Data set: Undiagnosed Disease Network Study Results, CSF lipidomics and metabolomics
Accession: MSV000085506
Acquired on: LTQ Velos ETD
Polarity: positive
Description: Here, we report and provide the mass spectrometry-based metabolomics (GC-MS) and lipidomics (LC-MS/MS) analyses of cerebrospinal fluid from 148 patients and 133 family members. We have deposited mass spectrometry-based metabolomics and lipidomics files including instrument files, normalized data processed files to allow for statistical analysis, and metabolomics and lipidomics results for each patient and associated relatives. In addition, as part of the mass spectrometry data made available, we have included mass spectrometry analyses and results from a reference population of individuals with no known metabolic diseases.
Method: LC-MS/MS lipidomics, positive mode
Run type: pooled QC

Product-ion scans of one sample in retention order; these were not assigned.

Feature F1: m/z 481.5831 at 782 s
120.069 [48]
121.041 [245]
181.071 [999]
449.535 [915]
463.408 [51]

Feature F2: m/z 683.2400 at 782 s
117.091 [49]
133.086 [888]
134.089 [41]
177.113 [318]
187.169 [95]
221.139 [70]
231.196 [43]
283.265 [66]
288.910 [41]
327.203 [52]
339.327 [999]
340.331 [161]
371.228 [84]
469.338 [41]
483.363 [40]
526.870 [41]

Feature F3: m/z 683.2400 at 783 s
283.237 [131]
339.381 [165]
365.150 [77]
371.287 [256]
437.377 [75]
439.270 [97]
453.304 [86]
469.431 [880]
470.421 [236]
482.812 [93]
483.455 [514]
484.424 [164]
511.250 [81]
553.303 [161]
555.292 [89]
595.468 [80]
598.216 [85]
609.429 [98]
611.661 [74]
612.724 [81]
623.172 [330]
624.203 [92]
625.317 [172]
627.395 [210]
639.515 [98]
665.547 [999]
666.666 [335]
674.232 [341]

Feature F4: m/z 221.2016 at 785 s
109.134 [67]
113.051 [40]
123.166 [102]
125.138 [159]
149.173 [45]
161.189 [148]
162.059 [46]
165.212 [86]
175.212 [305]
193.236 [162]
203.128 [999]
204.176 [125]

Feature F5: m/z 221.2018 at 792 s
109.113 [102]
123.128 [88]
137.180 [51]
161.140 [267]
162.046 [72]
164.182 [62]
165.197 [107]
168.118 [61]
177.189 [86]
179.189 [137]
180.223 [49]
193.166 [71]
203.174 [999]

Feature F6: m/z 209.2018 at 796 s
113.105 [67]
123.122 [45]
124.154 [115]
133.091 [61]
135.074 [76]
139.077 [265]
149.037 [363]
151.198 [97]
152.162 [373]
153.189 [85]
166.193 [70]
167.113 [366]
181.163 [61]
191.122 [999]
192.156 [238]

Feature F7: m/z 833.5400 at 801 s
283.310 [15]
298.979 [234]
327.297 [35]
355.177 [18]
356.115 [16]
401.143 [20]
445.225 [13]
489.244 [104]
519.334 [13]
533.378 [68]
551.310 [16]
563.215 [38]
573.458 [28]
581.310 [35]
591.578 [52]
607.364 [54]
609.630 [22]
625.413 [48]
648.512 [21]
689.519 [105]
690.497 [15]
703.509 [16]
733.071 [14]
749.084 [20]
773.377 [32]
815.486 [96]
816.662 [41]
833.543 [999]

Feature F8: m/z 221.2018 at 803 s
98.991 [73]
133.150 [57]
137.158 [82]
151.185 [148]
159.055 [70]
162.139 [56]
163.159 [225]
175.205 [282]
179.185 [270]
189.176 [54]
193.137 [118]
203.157 [999]
204.194 [180]

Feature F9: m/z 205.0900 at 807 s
109.129 [202]
111.091 [123]
121.122 [107]
135.119 [170]
144.940 [276]
147.078 [131]
149.102 [999]
161.074 [357]
163.215 [232]

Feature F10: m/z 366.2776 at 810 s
89.079 [59]
121.028 [999]
211.155 [347]
229.205 [158]
348.236 [103]

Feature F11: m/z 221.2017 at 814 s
109.046 [5]
125.116 [5]
149.115 [6]
163.210 [19]
164.111 [13]
165.154 [24]
175.220 [39]
179.139 [15]
193.129 [19]
203.183 [103]
204.211 [21]
221.202 [999]

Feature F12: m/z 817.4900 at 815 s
283.010 [999]
535.483 [279]
557.472 [237]
575.573 [63]
799.546 [43]
800.680 [48]

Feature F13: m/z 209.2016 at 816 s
109.088 [45]
124.084 [146]
149.052 [426]
151.132 [126]
152.154 [323]
163.126 [116]
165.214 [43]
167.005 [331]
181.228 [66]
182.198 [526]
191.102 [999]
192.221 [198]

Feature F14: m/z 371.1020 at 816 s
149.045 [70]
267.000 [446]
281.052 [74]
285.011 [999]
299.062 [53]
355.071 [810]

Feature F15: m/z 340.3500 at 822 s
213.234 [49]
241.276 [52]
255.315 [43]
304.374 [449]
305.353 [498]
322.390 [943]
323.377 [999]

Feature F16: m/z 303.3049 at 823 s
81.072 [252]
83.096 [79]
95.072 [335]
97.103 [125]
109.115 [334]
111.096 [102]
121.089 [490]
123.129 [239]
135.093 [999]
137.089 [175]
149.105 [944]
151.119 [153]
163.174 [772]
165.169 [128]
177.181 [563]
179.148 [124]
191.176 [425]
193.194 [129]
205.179 [402]
207.205 [295]
219.189 [376]
221.225 [351]
233.219 [347]
247.231 [404]
261.248 [191]
275.248 [91]

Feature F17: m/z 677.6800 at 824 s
338.389 [523]
339.376 [999]
340.375 [494]

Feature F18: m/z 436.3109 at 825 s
376.290 [999]
394.300 [226]
436.311 [933]

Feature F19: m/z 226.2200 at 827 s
86.086 [446]
100.077 [478]
114.115 [63]
121.142 [41]
123.129 [155]
128.116 [48]
150.101 [303]
152.117 [57]
156.128 [44]
166.066 [527]
167.162 [843]
169.161 [65]
180.207 [74]
191.133 [538]
208.182 [365]
209.155 [999]
209.777 [42]

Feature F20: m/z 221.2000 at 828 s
81.059 [13]
95.133 [9]
109.147 [30]
111.087 [10]
123.161 [6]
125.100 [11]
133.077 [14]
135.057 [7]
136.152 [7]
137.151 [13]
161.167 [22]
163.150 [15]
164.127 [9]
165.108 [12]
175.182 [28]
179.098 [17]
185.227 [6]
193.213 [11]
203.202 [112]
204.209 [15]
221.199 [999]

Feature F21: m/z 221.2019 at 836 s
111.050 [79]
125.142 [64]
133.128 [105]
147.091 [67]
161.171 [158]
163.098 [255]
165.059 [73]
175.147 [270]
179.203 [134]
180.100 [55]
193.222 [87]
203.226 [999]
204.122 [118]

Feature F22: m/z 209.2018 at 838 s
123.148 [72]
124.148 [141]
138.172 [53]
139.164 [287]
149.108 [548]
153.146 [153]
163.145 [86]
166.204 [61]
167.146 [386]
182.235 [367]
191.154 [999]

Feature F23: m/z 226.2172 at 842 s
100.122 [696]
123.090 [124]
124.137 [48]
136.146 [51]
141.187 [368]
144.096 [70]
166.103 [752]
167.155 [999]
180.155 [55]
208.167 [319]
209.258 [182]

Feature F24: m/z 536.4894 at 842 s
133.086 [999]
149.045 [54]
151.097 [118]
177.113 [215]
195.123 [110]
239.150 [993]
281.052 [99]
299.063 [78]
415.033 [53]

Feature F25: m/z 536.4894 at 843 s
239.129 [381]
273.259 [55]
323.366 [50]
379.266 [999]
503.198 [75]
518.258 [134]
519.372 [630]
520.151 [54]
527.355 [67]

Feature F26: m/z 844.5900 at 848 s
229.745 [58]
314.318 [65]
341.408 [48]
450.139 [77]
460.423 [87]
527.358 [47]
557.399 [104]
560.250 [92]
582.143 [45]
626.216 [131]
644.419 [77]
700.367 [80]
716.255 [69]
732.399 [125]
744.874 [290]
759.155 [99]
759.773 [61]
785.065 [47]
786.221 [144]
788.476 [999]
790.281 [62]
801.887 [53]
808.789 [181]
823.055 [69]
826.365 [221]
827.593 [127]
829.046 [366]
835.665 [109]

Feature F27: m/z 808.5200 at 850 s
152.007 [96]
153.011 [10]
219.175 [51]
220.178 [33]
241.157 [49]
242.160 [32]
370.175 [179]
371.178 [170]
372.181 [45]
588.343 [42]
589.346 [143]
590.349 [90]
808.516 [999]

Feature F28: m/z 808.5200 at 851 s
241.183 [12]
370.207 [75]
371.200 [63]
372.182 [16]
588.419 [78]
589.394 [209]
590.404 [102]
808.509 [999]

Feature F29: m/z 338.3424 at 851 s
198.186 [41]
212.196 [44]
226.220 [49]
240.234 [47]
254.264 [56]
268.278 [51]
303.306 [483]
321.312 [999]

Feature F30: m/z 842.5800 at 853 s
491.915 [479]
554.266 [999]
564.580 [340]
615.176 [394]
633.003 [458]
654.298 [102]
761.336 [718]
785.353 [638]
807.799 [672]
823.499 [174]
824.636 [220]

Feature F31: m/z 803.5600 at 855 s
219.198 [999]
220.165 [698]
221.142 [194]
562.354 [46]
729.794 [83]
730.645 [132]
785.531 [230]
786.539 [976]

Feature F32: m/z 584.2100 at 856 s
237.033 [142]
238.030 [61]
239.063 [110]
535.071 [999]

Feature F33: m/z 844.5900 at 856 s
302.278 [63]
408.311 [60]
449.243 [100]
459.558 [66]
502.198 [59]
514.293 [95]
549.403 [41]
552.970 [47]
609.383 [43]
626.224 [153]
643.328 [52]
644.402 [125]
727.366 [48]
730.420 [59]
732.673 [41]
745.317 [126]
759.347 [74]
760.220 [137]
762.746 [43]
769.740 [86]
784.326 [52]
786.528 [118]
800.723 [106]
807.549 [60]
808.763 [170]
809.612 [102]
826.802 [172]
844.597 [999]

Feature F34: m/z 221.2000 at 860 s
109.149 [92]
113.055 [47]
151.184 [60]
161.185 [124]
163.062 [168]
163.992 [62]
175.212 [276]
177.226 [107]
179.233 [88]
185.148 [86]
193.202 [143]
203.085 [999]
204.195 [132]

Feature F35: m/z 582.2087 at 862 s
237.042 [323]
311.109 [44]
371.096 [76]
532.541 [100]
533.161 [999]

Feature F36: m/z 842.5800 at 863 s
410.102 [139]
423.298 [142]
459.336 [225]
479.247 [179]
487.299 [214]
596.693 [155]
606.254 [155]
654.303 [165]
666.973 [173]
692.405 [237]
712.450 [196]
744.499 [221]
753.343 [178]
755.581 [207]
757.375 [999]
768.589 [177]
782.745 [609]
783.767 [209]
784.661 [188]
793.054 [331]
798.312 [318]
801.441 [162]
804.457 [243]
806.667 [357]
807.562 [257]
810.814 [148]
824.450 [803]
825.739 [535]

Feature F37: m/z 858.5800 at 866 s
283.155 [127]
417.472 [126]
503.297 [912]
504.382 [999]
505.417 [457]
553.288 [139]
584.407 [103]
655.770 [100]
672.066 [143]
685.209 [123]
708.293 [211]
721.788 [171]
728.820 [195]
742.450 [234]
757.716 [145]
773.214 [311]
773.985 [174]
781.859 [106]
795.648 [129]
798.214 [232]
799.281 [221]
800.927 [129]
802.486 [188]
814.156 [116]
839.875 [332]
840.932 [450]
841.693 [136]
849.677 [107]

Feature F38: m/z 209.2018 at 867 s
113.079 [32]
123.106 [17]
135.123 [32]
138.147 [19]
139.139 [97]
149.132 [193]
151.068 [35]
153.179 [70]
163.168 [39]
167.068 [105]
181.183 [16]
191.088 [401]
192.183 [77]
209.201 [999]

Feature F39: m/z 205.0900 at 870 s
99.107 [57]
109.134 [330]
111.144 [45]
121.145 [284]
133.077 [47]
135.122 [172]
145.066 [510]
147.101 [289]
149.018 [999]
159.158 [115]
161.029 [240]
163.177 [544]
164.028 [205]
177.151 [276]
187.063 [346]
188.016 [143]
190.130 [84]

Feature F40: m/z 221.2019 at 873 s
113.125 [146]
133.140 [124]
136.055 [41]
137.174 [56]
163.171 [237]
165.044 [140]
177.160 [77]
179.100 [255]
193.161 [126]
203.093 [999]
204.173 [169]

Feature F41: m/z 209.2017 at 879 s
111.128 [64]
113.127 [45]
135.037 [52]
139.108 [273]
149.046 [397]
151.102 [96]
152.188 [356]
153.169 [194]
165.210 [51]
167.076 [415]
191.092 [999]
192.217 [233]

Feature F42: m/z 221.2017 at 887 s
133.138 [7]
135.110 [10]
137.171 [10]
147.088 [13]
149.156 [8]
150.194 [6]
161.105 [30]
163.186 [18]
164.171 [7]
165.122 [17]
175.220 [16]
177.188 [14]
179.176 [13]
181.088 [6]
184.951 [9]
203.103 [136]
204.035 [9]
221.203 [999]

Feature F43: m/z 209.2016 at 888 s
83.114 [52]
107.134 [43]
113.052 [65]
135.112 [57]
149.131 [527]
151.095 [113]
153.184 [120]
163.129 [127]
167.129 [289]
181.075 [58]
182.189 [389]
191.121 [999]

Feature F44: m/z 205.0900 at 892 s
109.024 [187]
135.139 [75]
145.033 [257]
147.132 [243]
149.146 [999]
159.198 [192]
161.177 [352]
164.118 [41]
177.147 [163]
187.159 [941]
188.085 [58]

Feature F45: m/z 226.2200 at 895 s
123.144 [109]
126.171 [46]
127.102 [51]
141.140 [375]
150.079 [269]
155.196 [100]
166.124 [914]
167.172 [999]
180.195 [78]
184.170 [55]
185.079 [45]
193.232 [52]
208.193 [461]

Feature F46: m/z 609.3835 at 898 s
100.137 [52]
105.077 [65]
133.086 [999]
134.089 [92]
143.011 [58]
167.043 [55]
177.113 [309]
195.122 [100]
199.808 [55]
239.147 [65]
245.119 [72]
283.176 [723]
284.180 [112]
339.144 [71]
340.951 [60]
363.171 [173]
439.180 [53]
457.973 [58]
464.753 [59]
535.323 [63]

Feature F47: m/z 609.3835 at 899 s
283.090 [999]
284.172 [119]
409.344 [94]
419.421 [64]
423.162 [66]
451.456 [44]
475.343 [48]
549.390 [80]
551.182 [83]
591.418 [151]
592.452 [88]

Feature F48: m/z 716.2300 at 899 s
149.045 [67]
221.085 [48]
223.065 [107]
225.044 [41]
237.080 [491]
266.999 [62]
281.052 [182]
285.010 [138]
299.062 [132]
341.019 [331]
355.071 [999]
359.030 [254]
371.102 [125]
429.090 [239]

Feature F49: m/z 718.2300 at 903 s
297.173 [41]
357.195 [70]
371.177 [64]
372.079 [53]
373.137 [104]
429.127 [132]
430.141 [119]
431.091 [314]
445.125 [106]
446.083 [77]
447.120 [195]
521.196 [44]
653.222 [74]
668.404 [196]
669.190 [999]
683.205 [355]

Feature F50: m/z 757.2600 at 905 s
283.214 [469]
353.313 [223]
381.359 [268]
395.333 [213]
425.270 [197]
475.263 [247]
553.445 [248]
567.201 [194]
627.486 [249]
652.643 [170]
657.100 [350]
669.533 [226]
672.249 [353]
683.490 [698]
694.090 [258]
695.456 [178]
696.561 [274]
697.435 [948]
698.471 [398]
699.456 [358]
709.537 [176]
711.297 [225]
713.388 [230]
721.122 [456]
727.524 [291]
738.727 [499]
739.596 [999]
740.706 [437]

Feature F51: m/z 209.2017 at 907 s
113.079 [73]
135.137 [68]
139.090 [244]
149.079 [487]
151.120 [127]
152.197 [342]
153.148 [130]
163.154 [137]
166.996 [409]
173.162 [52]
191.096 [999]
192.203 [257]
